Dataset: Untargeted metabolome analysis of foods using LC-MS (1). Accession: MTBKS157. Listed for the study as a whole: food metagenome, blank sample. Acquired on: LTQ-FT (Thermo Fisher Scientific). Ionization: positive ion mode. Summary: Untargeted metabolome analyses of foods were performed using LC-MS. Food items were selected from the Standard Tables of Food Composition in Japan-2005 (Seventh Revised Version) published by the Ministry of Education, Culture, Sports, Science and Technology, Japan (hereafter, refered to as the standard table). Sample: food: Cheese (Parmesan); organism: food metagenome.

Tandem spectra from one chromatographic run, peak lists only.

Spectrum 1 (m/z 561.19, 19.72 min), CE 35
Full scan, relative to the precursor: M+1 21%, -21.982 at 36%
strong (>30%): 340.173 460.230 543.290
medium (5-30%): 358.123 471.289 489.323 544.227
weak (<5%): 244.102 250.091

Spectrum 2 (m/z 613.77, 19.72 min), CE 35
strong (>30%): 394.217 482.243
medium (5-30%): 225.898 280.201 335.264 395.421 451.112 460.412 480.192 483.897 508.297 549.449 550.381 555.110 593.268 595.246
weak (<5%): 413.231 497.892 510.324 570.229

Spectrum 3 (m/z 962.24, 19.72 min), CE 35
strong (>30%): 555.405 556.470 846.830 905.939 943.446
medium (5-30%): 378.324 383.735 596.567 691.881 700.876 702.595 718.849 792.937 828.240 851.017 898.147 899.778 904.913 919.056 944.139 945.474

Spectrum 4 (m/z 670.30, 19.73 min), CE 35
strong (>30%): 532.340 539.109 554.210 604.159
medium (5-30%): 284.312 303.261 478.909 502.803 517.521 537.905 555.506 588.274 634.482 635.311 636.227 654.401

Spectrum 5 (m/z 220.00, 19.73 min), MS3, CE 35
strong (>30%): 184.033 201.915
medium (5-30%): 129.910 173.840

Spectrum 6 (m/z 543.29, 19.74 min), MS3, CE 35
strong (>30%): 340.189 358.146 453.223 471.196
medium (5-30%): 243.972 250.106 268.106 351.343 469.473
weak (<5%): 232.091 280.372

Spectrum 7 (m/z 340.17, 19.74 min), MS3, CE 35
strong (>30%): 250.003
medium (5-30%): 125.004 147.995 190.109
weak (<5%): 268.094

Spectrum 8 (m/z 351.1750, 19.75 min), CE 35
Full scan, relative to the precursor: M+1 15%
strong (>30%): 219.989
weak (<5%): 132.000

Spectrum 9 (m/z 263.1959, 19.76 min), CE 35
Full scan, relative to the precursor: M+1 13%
strong (>30%): 131.935 216.078 219.013 245.096
medium (5-30%): 134.993 148.872 149.857 151.980 166.133 173.005 181.146 199.210 207.078 234.974
weak (<5%): 147.189

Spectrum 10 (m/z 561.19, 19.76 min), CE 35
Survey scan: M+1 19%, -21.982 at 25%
strong (>30%): 340.142 460.195 543.242
medium (5-30%): 358.218 471.358 489.320
weak (<5%): 244.199 249.985 501.387 544.193

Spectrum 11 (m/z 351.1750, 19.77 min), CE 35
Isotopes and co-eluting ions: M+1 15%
strong (>30%): 219.924 221.042
medium (5-30%): 215.192 233.927 237.163 304.164 334.244
weak (<5%): 132.086 147.830 185.089 191.115 250.297 253.177

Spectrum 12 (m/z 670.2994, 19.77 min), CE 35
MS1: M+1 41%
strong (>30%): 264.266 486.695 514.272 515.206 521.184 527.442 533.329 539.712 626.596 652.524
medium (5-30%): 523.241

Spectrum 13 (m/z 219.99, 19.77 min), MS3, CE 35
strong (>30%): 184.084 201.923
medium (5-30%): 129.976 174.062
weak (<5%): 173.441

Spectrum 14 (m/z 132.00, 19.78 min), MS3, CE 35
strong (>30%): 85.981

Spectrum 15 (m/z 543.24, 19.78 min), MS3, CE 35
strong (>30%): 340.261 358.212 453.201
medium (5-30%): 226.130 351.238 471.315
weak (<5%): 190.044 231.953 244.133 250.099 525.268

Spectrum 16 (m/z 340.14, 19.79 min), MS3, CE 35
strong (>30%): 250.025
medium (5-30%): 124.962 147.917 238.153
weak (<5%): 268.181

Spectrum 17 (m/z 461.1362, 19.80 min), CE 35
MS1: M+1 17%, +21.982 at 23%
strong (>30%): 242.111

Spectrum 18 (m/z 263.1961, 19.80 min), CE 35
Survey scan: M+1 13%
strong (>30%): 132.046
medium (5-30%): 245.210
weak (<5%): 134.988 173.217

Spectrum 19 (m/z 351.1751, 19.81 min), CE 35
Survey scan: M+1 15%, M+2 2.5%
strong (>30%): 220.050 220.998
medium (5-30%): 131.997 133.061 204.220 204.889 208.014 231.237 237.110 308.160 316.384
weak (<5%): 234.146

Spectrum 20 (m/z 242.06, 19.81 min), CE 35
strong (>30%): 123.976 151.986 169.927 224.003
medium (5-30%): 112.854 196.120
weak (<5%): 184.127

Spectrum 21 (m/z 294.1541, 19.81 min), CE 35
strong (>30%): 276.177

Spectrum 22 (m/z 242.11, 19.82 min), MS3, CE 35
strong (>30%): 123.903 151.979 170.037 224.184
medium (5-30%): 112.949

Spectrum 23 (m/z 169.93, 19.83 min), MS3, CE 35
strong (>30%): 151.993

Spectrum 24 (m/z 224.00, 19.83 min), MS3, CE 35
strong (>30%): 152.063 196.130

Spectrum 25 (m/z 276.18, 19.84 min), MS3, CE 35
strong (>30%): 248.067 258.221
medium (5-30%): 210.145 230.155
weak (<5%): 132.092 144.013

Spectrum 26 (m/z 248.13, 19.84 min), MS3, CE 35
strong (>30%): 230.234

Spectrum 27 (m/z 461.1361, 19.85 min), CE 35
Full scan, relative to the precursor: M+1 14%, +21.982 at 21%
strong (>30%): 242.028

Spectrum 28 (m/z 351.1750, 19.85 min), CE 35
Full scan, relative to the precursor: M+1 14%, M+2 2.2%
strong (>30%): 220.061 221.086
medium (5-30%): 131.992
weak (<5%): 133.011 203.095

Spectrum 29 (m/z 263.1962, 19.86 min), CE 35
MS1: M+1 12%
strong (>30%): 132.042
medium (5-30%): 148.872 221.976 245.149
weak (<5%): 173.898 216.947 228.052

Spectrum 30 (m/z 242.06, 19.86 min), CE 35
strong (>30%): 124.008 152.057 170.054 224.099
medium (5-30%): 112.992 196.025 210.172 225.068
